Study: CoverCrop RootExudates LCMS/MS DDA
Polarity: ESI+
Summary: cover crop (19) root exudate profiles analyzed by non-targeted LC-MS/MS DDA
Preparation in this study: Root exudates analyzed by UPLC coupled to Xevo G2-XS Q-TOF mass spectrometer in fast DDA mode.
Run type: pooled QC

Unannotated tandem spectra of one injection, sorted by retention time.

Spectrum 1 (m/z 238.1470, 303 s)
abundant, 20-100%: m/z 97.067	111.083	114.092	196.169
less abundant, 5-20%: m/z 69.073	82.067	93.066	93.072	95.084	110.061	138.018	139.090	192.146	196.184

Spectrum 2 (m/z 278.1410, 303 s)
abundant, 20-100%: m/z 201.047	220.133
low abundance, 0-5%: m/z 120.077	173.051	232.134	232.168	232.209	260.199	261.194

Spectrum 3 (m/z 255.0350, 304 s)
abundant, 20-100%: m/z 111.047	129.071	138.093	153.071	157.067	181.062	181.071	199.077	200.078	209.061	227.071	228.073	238.062	239.071

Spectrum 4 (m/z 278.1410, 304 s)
abundant, 20-100%: m/z 201.048
less abundant, 5-20%: m/z 220.133
low abundance, 0-5%: m/z 150.057	173.052	232.173	260.196

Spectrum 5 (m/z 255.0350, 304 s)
abundant, 20-100%: m/z 111.044	128.061	152.061	153.072	157.070	181.069	185.064	199.076	213.057	227.067	238.066
less abundant, 5-20%: m/z 138.088	138.097	227.081

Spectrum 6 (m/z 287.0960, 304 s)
abundant, 20-100%: m/z 107.081	107.089	109.098	131.087	135.078	137.100	157.075	158.103	165.034	201.095	206.146	206.159	229.090	236.129

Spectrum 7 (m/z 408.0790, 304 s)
abundant, 20-100%: m/z 119.087	157.086	163.118	197.132	215.138	235.094	251.183	280.125	326.159	362.258	364.260	367.220	373.248	390.196

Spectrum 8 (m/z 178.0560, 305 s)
abundant, 20-100%: m/z 77.045	79.054	91.052	103.057	105.070	105.077	118.041	118.052	133.065	133.073
less abundant, 5-20%: m/z 107.075	109.074	152.062	176.075

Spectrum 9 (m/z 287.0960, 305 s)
abundant, 20-100%: m/z 107.050	121.102	123.048	126.100	135.043	135.085	148.111	148.119	161.062	172.135	183.082	205.133	220.959	269.089

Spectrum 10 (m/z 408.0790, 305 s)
abundant, 20-100%: m/z 91.055	96.082	112.112	112.123	161.066	200.072	229.144	235.973	256.115	321.054	367.150	380.216	391.253	391.289

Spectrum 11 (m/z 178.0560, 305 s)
abundant, 20-100%: m/z 77.044	90.050	103.056	105.070	118.040	118.047	121.065	133.064
less abundant, 5-20%: m/z 91.055	93.071	96.074	134.068	135.082	161.062

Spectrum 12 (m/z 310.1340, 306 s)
abundant, 20-100%: m/z 91.056	95.089	99.083	107.085	133.102	135.080	147.038	147.046	147.116	175.112	192.139	210.148	228.139	228.163

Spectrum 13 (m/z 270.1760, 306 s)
abundant, 20-100%: m/z 74.024	83.086	99.080	115.112	142.124	156.102	156.111	189.105
less abundant, 5-20%: m/z 55.055	97.101	114.091	115.121	157.109	215.076

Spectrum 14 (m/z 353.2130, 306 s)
abundant, 20-100%: m/z 123.079	125.097	149.096	162.102	191.070	236.144	254.132	266.205	281.040	282.048	296.154	307.181	318.239	336.219

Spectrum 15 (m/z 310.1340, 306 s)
abundant, 20-100%: m/z 81.068	105.073	119.087	133.100	145.102	147.036	149.097	157.106	175.111	192.135	192.143	193.138	210.157	292.230

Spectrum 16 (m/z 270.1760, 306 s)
abundant, 20-100%: m/z 74.024	83.085	99.082	115.113	156.103	189.102
less abundant, 5-20%: m/z 55.059	71.086	83.092	97.101	114.093	142.120	142.130	157.106

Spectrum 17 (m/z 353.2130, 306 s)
abundant, 20-100%: m/z 120.081	123.080	123.088	143.085	151.075	158.106	191.065	212.141	267.073	269.103	278.146	281.044	281.062	296.144

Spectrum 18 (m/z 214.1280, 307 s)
abundant, 20-100%: m/z 199.135
less abundant, 5-20%: m/z 184.113	198.129	200.140
low abundance, 0-5%: m/z 171.104	185.122

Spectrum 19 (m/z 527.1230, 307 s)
abundant, 20-100%: m/z 396.124	422.103	423.106	464.115	481.141
less abundant, 5-20%: m/z 213.063	255.069	269.087	281.078	397.126	463.133	465.114	482.150	486.362

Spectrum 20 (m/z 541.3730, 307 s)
abundant, 20-100%: m/z 114.093	227.177	228.160	266.221	341.240	396.318	397.313	410.302	523.386	524.384
less abundant, 5-20%: m/z 210.151	279.211	397.334	411.288

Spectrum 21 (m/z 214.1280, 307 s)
abundant, 20-100%: m/z 199.137
less abundant, 5-20%: m/z 184.113	198.128	200.139
low abundance, 0-5%: m/z 93.991	131.089	149.030	157.091	170.097	171.105	171.112	185.118	186.124	200.152

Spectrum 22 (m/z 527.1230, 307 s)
abundant, 20-100%: m/z 396.121	422.105	423.100	464.108	464.127	481.140	486.358
less abundant, 5-20%: m/z 207.069	255.067	324.759	396.136	423.117	423.186	482.149

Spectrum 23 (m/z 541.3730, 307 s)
abundant, 20-100%: m/z 114.093	227.175	228.162	396.324	397.308	410.300	523.383	524.384
less abundant, 5-20%: m/z 210.146	284.225	300.266	341.257	410.320	524.362

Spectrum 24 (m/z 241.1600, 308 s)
abundant, 20-100%: m/z 79.054	81.071	91.053	98.096	98.104	98.109	115.016	143.116	143.125	159.090	159.105
less abundant, 5-20%: m/z 81.078	121.102	223.181

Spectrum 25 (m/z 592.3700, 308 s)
abundant, 20-100%: m/z 89.058	133.085	177.117	239.147	259.108	575.361	576.387
less abundant, 5-20%: m/z 131.072	177.109	221.142	239.160	283.179	337.181	575.390

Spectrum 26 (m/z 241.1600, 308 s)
abundant, 20-100%: m/z 81.068	81.073	98.096	143.120	159.094
less abundant, 5-20%: m/z 79.056	132.075	143.114	156.015	160.108	171.084	173.062	199.086	223.192

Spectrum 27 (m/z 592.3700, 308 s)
abundant, 20-100%: m/z 133.087	177.112	259.111	575.369
less abundant, 5-20%: m/z 89.062	131.069	195.125	221.148	259.101	303.093	381.260	574.290	576.360	576.381

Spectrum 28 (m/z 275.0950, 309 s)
abundant, 20-100%: m/z 91.055	105.068	119.086	131.091	133.102	147.115	147.122	159.116
less abundant, 5-20%: m/z 91.050	109.103	129.067	145.105	175.115	177.108

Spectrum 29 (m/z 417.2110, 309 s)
abundant, 20-100%: m/z 89.060	122.064	133.089	150.102	161.061	166.093	177.112	207.071	235.078	298.321	335.162	377.215	400.307	417.207

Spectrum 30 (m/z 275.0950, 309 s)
abundant, 20-100%: m/z 91.052	91.060	95.088	105.068	105.075	117.068	119.084	131.086	133.094	133.101	145.103	147.125	176.043	219.033

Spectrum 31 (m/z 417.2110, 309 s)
abundant, 20-100%: m/z 89.058	100.118	204.112	222.130	225.085	258.128	265.048	335.171	354.242	357.250	358.105	358.239	359.679	417.208

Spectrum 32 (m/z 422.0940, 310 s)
abundant, 20-100%: m/z 198.057	200.073	265.106	304.232	362.101	378.132	404.260
less abundant, 5-20%: m/z 119.088	135.084	149.026	154.062	161.138	334.114	364.153

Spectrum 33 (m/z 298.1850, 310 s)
abundant, 20-100%: m/z 122.097	201.116	216.139
less abundant, 5-20%: m/z 217.141	283.193
low abundance, 0-5%: m/z 105.071	107.075	120.085	123.100	153.080	217.152	284.206

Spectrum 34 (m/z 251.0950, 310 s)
abundant, 20-100%: m/z 106.071	134.061	152.072	170.095
less abundant, 5-20%: m/z 79.053	102.081	107.093	121.072	122.077	125.103	126.125	151.118	151.894	205.182

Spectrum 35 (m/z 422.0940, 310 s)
abundant, 20-100%: m/z 98.061	149.022	149.031	198.051	198.061	200.064	200.075	207.072	221.078	265.954	378.131	378.143	379.134	422.095

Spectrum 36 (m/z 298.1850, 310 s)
abundant, 20-100%: m/z 122.097	201.115	216.139
less abundant, 5-20%: m/z 107.073	217.140	283.192
low abundance, 0-5%: m/z 123.099	186.091

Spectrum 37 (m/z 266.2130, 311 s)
abundant, 20-100%: m/z 83.083	83.090	126.128	166.160	248.237	249.245
less abundant, 5-20%: m/z 95.092	123.114	123.120	124.115	149.135	184.098	248.250	249.071

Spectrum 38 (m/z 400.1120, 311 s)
abundant, 20-100%: m/z 91.055	119.050	161.060
less abundant, 5-20%: m/z 103.056	105.071	133.067	162.064	178.087
low abundance, 0-5%: m/z 135.045	135.082	145.028	149.061	173.022	314.241

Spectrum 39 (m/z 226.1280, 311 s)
abundant, 20-100%: m/z 196.112	210.129	211.134
less abundant, 5-20%: m/z 157.090	170.099	182.099	197.115	212.140
low abundance, 0-5%: m/z 156.080	158.096

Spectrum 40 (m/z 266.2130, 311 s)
abundant, 20-100%: m/z 83.087	123.120	126.129	248.237
less abundant, 5-20%: m/z 126.136	127.109	150.033	151.033	166.158	166.168	167.143	208.067	249.238	249.249

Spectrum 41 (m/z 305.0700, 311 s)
abundant, 20-100%: m/z 96.081	112.115	157.104	174.131	178.092	188.078	205.133	223.139	223.152	225.021	236.168	259.131	259.185	270.145

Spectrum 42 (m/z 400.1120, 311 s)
abundant, 20-100%: m/z 91.055	119.049	161.060
less abundant, 5-20%: m/z 103.055	120.054	133.064	178.092
low abundance, 0-5%: m/z 105.069	135.042	135.077	162.060	162.069	173.025	300.218

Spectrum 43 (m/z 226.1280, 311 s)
abundant, 20-100%: m/z 196.114	210.128	211.134	211.144
less abundant, 5-20%: m/z 157.087	157.096	168.082	170.101	182.097	197.116	212.139
low abundance, 0-5%: m/z 148.091	171.106	184.114

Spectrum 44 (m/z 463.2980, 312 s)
abundant, 20-100%: m/z 95.090	123.091	149.028	175.123	229.052	236.208	246.192	254.866	304.233	365.166	382.150	404.186	409.100	419.163

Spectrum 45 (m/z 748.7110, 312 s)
abundant, 20-100%: m/z 88.046	134.049	228.130	375.211	411.155	423.371	432.777	448.255	606.285	614.790	674.689	726.454	726.481	727.448

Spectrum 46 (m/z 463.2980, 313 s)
abundant, 20-100%: m/z 139.115	166.126	173.110	231.075	237.127	251.088	251.098	276.735	330.085	362.170	363.205	403.234	404.209	446.281

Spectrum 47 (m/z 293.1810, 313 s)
abundant, 20-100%: m/z 91.051	91.059	93.069	95.088	107.082	109.069	119.085	120.086	121.106	131.089	133.101	149.095	193.132	275.209

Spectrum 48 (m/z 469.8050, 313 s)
abundant, 20-100%: m/z 114.089	114.096	149.023	196.173	210.150	228.159	228.172	229.084	268.211	268.718	324.764	334.200	341.238	439.372

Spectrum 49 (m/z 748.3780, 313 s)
abundant, 20-100%: m/z 86.096	228.141	284.113	339.216	405.176	415.225	567.759	618.343	628.387	631.316	703.328	726.442	730.351	748.371

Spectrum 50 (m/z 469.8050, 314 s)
abundant, 20-100%: m/z 100.112	114.089	114.096	210.148	212.171	228.158	229.086	265.181	268.212	275.208	325.252
less abundant, 5-20%: m/z 156.079	343.317	439.368

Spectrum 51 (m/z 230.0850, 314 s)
abundant, 20-100%: m/z 130.028	130.036	148.041
less abundant, 5-20%: m/z 69.073	131.029	131.035
low abundance, 0-5%: m/z 81.073	83.086	102.034	148.088	154.077	158.081	186.141	215.169

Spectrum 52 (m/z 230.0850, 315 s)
abundant, 20-100%: m/z 130.029	148.040	148.047
less abundant, 5-20%: m/z 102.032
low abundance, 0-5%: m/z 83.089	129.071	131.029	131.037	143.087	144.087	148.087	148.109	149.047	215.173

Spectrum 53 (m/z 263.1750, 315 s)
abundant, 20-100%: m/z 99.056	164.109	181.135
less abundant, 5-20%: m/z 182.143	218.187
low abundance, 0-5%: m/z 70.028	82.068	83.088	100.060	122.098	137.070	148.106	149.099	150.133

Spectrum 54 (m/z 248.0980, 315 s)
abundant, 20-100%: m/z 130.029	148.040	149.024
less abundant, 5-20%: m/z 121.028	150.029
low abundance, 0-5%: m/z 93.033	102.034

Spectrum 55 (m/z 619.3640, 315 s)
abundant, 20-100%: m/z 133.086	587.286	588.289
less abundant, 5-20%: m/z 177.110
low abundance, 0-5%: m/z 89.059	89.065	99.077	221.142	239.149	434.206	589.295	601.391

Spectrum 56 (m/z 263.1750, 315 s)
abundant, 20-100%: m/z 99.055	164.107	181.135
less abundant, 5-20%: m/z 70.030	182.139	246.188
low abundance, 0-5%: m/z 100.068	136.114	146.093	157.103	166.123	182.086	186.131	246.199

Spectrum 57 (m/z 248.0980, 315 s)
abundant, 20-100%: m/z 130.028	148.039	149.024
less abundant, 5-20%: m/z 121.028
low abundance, 0-5%: m/z 83.087	102.035	131.030	150.025	150.035

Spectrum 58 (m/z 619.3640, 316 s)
abundant, 20-100%: m/z 587.285	588.290
less abundant, 5-20%: m/z 89.060	133.087
low abundance, 0-5%: m/z 133.082	177.113	283.175	434.207	619.369

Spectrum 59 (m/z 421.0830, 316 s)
abundant, 20-100%: m/z 149.023	207.066	229.047
less abundant, 5-20%: m/z 149.031	171.008	230.050	265.106	265.117
low abundance, 0-5%: m/z 208.070	215.051

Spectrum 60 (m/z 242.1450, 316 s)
abundant, 20-100%: m/z 79.055	83.089	96.081	114.088	114.095	124.075	125.060	160.098	161.106
less abundant, 5-20%: m/z 77.041	124.083	196.168	196.177	200.107

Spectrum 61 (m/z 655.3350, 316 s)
abundant, 20-100%: m/z 228.157	341.248	413.352	522.396	525.082	570.356	637.474	637.505	638.473

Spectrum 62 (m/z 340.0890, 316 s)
abundant, 20-100%: m/z 133.065	161.058	161.066	258.151
less abundant, 5-20%: m/z 162.067
low abundance, 0-5%: m/z 118.040	134.073	137.017	166.131	199.154	239.077	258.044	279.057	281.135

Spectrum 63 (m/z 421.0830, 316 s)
abundant, 20-100%: m/z 149.023	207.065	229.047
less abundant, 5-20%: m/z 171.005	208.069	230.059
low abundance, 0-5%: m/z 133.103	148.061	150.025	171.015	185.059	230.048	265.099	265.111

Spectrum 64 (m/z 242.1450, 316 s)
abundant, 20-100%: m/z 79.054	96.083	103.040	114.090	124.078	125.060	134.097	134.102	144.087	160.097	161.106	182.103	196.173	228.047

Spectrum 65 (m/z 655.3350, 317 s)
abundant, 20-100%: m/z 114.092	226.205	341.243	454.332	524.389	533.807	619.446	624.311	637.445	637.475	638.469

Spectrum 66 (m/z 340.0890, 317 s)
abundant, 20-100%: m/z 161.059
less abundant, 5-20%: m/z 133.067	160.082	162.064	258.152
low abundance, 0-5%: m/z 133.056	138.128	223.079	267.072	268.074	268.082	279.064	295.098	295.111

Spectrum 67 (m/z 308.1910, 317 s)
abundant, 20-100%: m/z 290.212
less abundant, 5-20%: m/z 262.216	291.215
low abundance, 0-5%: m/z 136.074	179.132

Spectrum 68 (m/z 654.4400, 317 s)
abundant, 20-100%: m/z 184.080	523.379	524.379	636.471	637.470	637.496
less abundant, 5-20%: m/z 114.093	300.270	340.259	341.252	357.290	396.324	454.330	509.407

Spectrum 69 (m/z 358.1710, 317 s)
abundant, 20-100%: m/z 299.128
less abundant, 5-20%: m/z 135.079	196.086	196.097	300.132
low abundance, 0-5%: m/z 121.029	121.035	135.091	136.078	147.116	161.058	161.065	300.150

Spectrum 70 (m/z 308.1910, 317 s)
abundant, 20-100%: m/z 290.211
less abundant, 5-20%: m/z 262.216	291.216
low abundance, 0-5%: m/z 136.075	179.131

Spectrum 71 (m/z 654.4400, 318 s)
abundant, 20-100%: m/z 228.161	341.243	454.330	636.469	637.472
less abundant, 5-20%: m/z 114.091	114.100	209.183	227.175	340.269	410.304	510.396	523.380	614.280

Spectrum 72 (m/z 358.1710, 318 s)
abundant, 20-100%: m/z 135.081	161.066	299.127	300.137
less abundant, 5-20%: m/z 121.026	136.086	161.055	171.122	176.120	196.091	211.118	299.148	300.127	339.049

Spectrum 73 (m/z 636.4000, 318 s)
abundant, 20-100%: m/z 133.088	177.112	231.162	619.394	636.407
less abundant, 5-20%: m/z 89.060	99.082	143.108	187.133	195.125	221.142	275.190	319.216	620.391

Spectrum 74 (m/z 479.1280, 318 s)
abundant, 20-100%: m/z 149.024	207.066	265.107
less abundant, 5-20%: m/z 150.028	157.051	179.031	208.072	266.110	287.088	305.100	364.169	364.190	375.098	462.251

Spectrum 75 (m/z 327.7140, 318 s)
abundant, 20-100%: m/z 114.092	114.101	161.065
less abundant, 5-20%: m/z 93.069	99.014	100.111	100.117	138.125	138.132	161.057	209.167	232.123	246.154	310.194

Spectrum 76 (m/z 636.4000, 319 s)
abundant, 20-100%: m/z 89.061	133.087	143.109	177.114	231.159	619.388
less abundant, 5-20%: m/z 87.045	187.137	221.141	275.178	275.193	283.181	381.247	620.391

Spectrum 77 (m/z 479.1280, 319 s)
abundant, 20-100%: m/z 149.025	207.063	265.108
less abundant, 5-20%: m/z 179.034	215.053	247.059	266.112	273.097	287.096	305.100	375.102	462.253
low abundance, 0-5%: m/z 364.173	375.117

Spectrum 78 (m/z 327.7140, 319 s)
abundant, 20-100%: m/z 114.091	161.062
less abundant, 5-20%: m/z 80.066	97.064	98.101	100.115	119.086	121.076	196.165	197.175	223.144	247.117	255.248	310.153

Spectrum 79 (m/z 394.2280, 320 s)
abundant, 20-100%: m/z 103.060	112.113	127.080	146.107	153.066	187.061	215.047	221.135	269.109	272.115	313.136	332.223	364.231	376.286

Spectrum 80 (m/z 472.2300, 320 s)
abundant, 20-100%: m/z 333.078	334.085	336.108

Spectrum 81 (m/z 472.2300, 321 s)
abundant, 20-100%: m/z 334.083	336.103

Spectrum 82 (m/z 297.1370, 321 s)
abundant, 20-100%: m/z 84.045	184.134
less abundant, 5-20%: m/z 83.085	102.055	102.064	109.102	121.097	135.126	138.126	142.124	152.147	170.109	198.184	216.140

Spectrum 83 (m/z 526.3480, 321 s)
abundant, 20-100%: m/z 114.095	210.144	210.156	228.162	245.200	268.214	324.759	325.261	341.244	381.295
less abundant, 5-20%: m/z 227.174	322.250	397.287	526.348

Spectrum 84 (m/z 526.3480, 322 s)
abundant, 20-100%: m/z 114.093	210.153	228.156	245.199	268.210	322.245	324.760	341.242	358.272	445.335	453.827	509.250
less abundant, 5-20%: m/z 228.171	444.836

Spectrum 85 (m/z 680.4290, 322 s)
abundant, 20-100%: m/z 89.062	133.086	177.112	221.138	663.417	664.416
less abundant, 5-20%: m/z 221.150	239.148	265.164	275.185	283.180	381.269	645.413	664.439

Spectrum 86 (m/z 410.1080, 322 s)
abundant, 20-100%: m/z 118.065	146.061	161.060
less abundant, 5-20%: m/z 133.065	162.062	178.087
low abundance, 0-5%: m/z 119.065	122.098	128.050	133.071	189.065

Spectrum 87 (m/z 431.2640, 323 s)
abundant, 20-100%: m/z 95.056	120.081	138.126	166.088	166.120	184.135	200.041	204.179	266.237	284.220	303.198	349.209	350.243	431.258

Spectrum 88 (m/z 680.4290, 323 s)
abundant, 20-100%: m/z 89.059	133.087	177.114	663.418	664.416
less abundant, 5-20%: m/z 89.066	113.100	131.070	187.135	283.172	642.415	643.409	645.407	663.379

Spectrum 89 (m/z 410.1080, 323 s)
abundant, 20-100%: m/z 118.065	146.061	161.060
less abundant, 5-20%: m/z 103.055	133.063	162.067	178.086
low abundance, 0-5%: m/z 91.053	119.068	128.047	128.054	133.071	147.064	189.067

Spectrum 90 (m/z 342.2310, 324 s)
abundant, 20-100%: m/z 161.060	182.157	200.165	282.242
less abundant, 5-20%: m/z 130.051	133.062	133.069	162.063	201.166	260.171	260.191	283.240	324.205
low abundance, 0-5%: m/z 243.145

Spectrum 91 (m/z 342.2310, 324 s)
abundant, 20-100%: m/z 161.059	182.156	200.165	282.242
less abundant, 5-20%: m/z 119.084	121.101	133.062	133.070	162.065	164.079	182.144	190.108	233.084	293.099
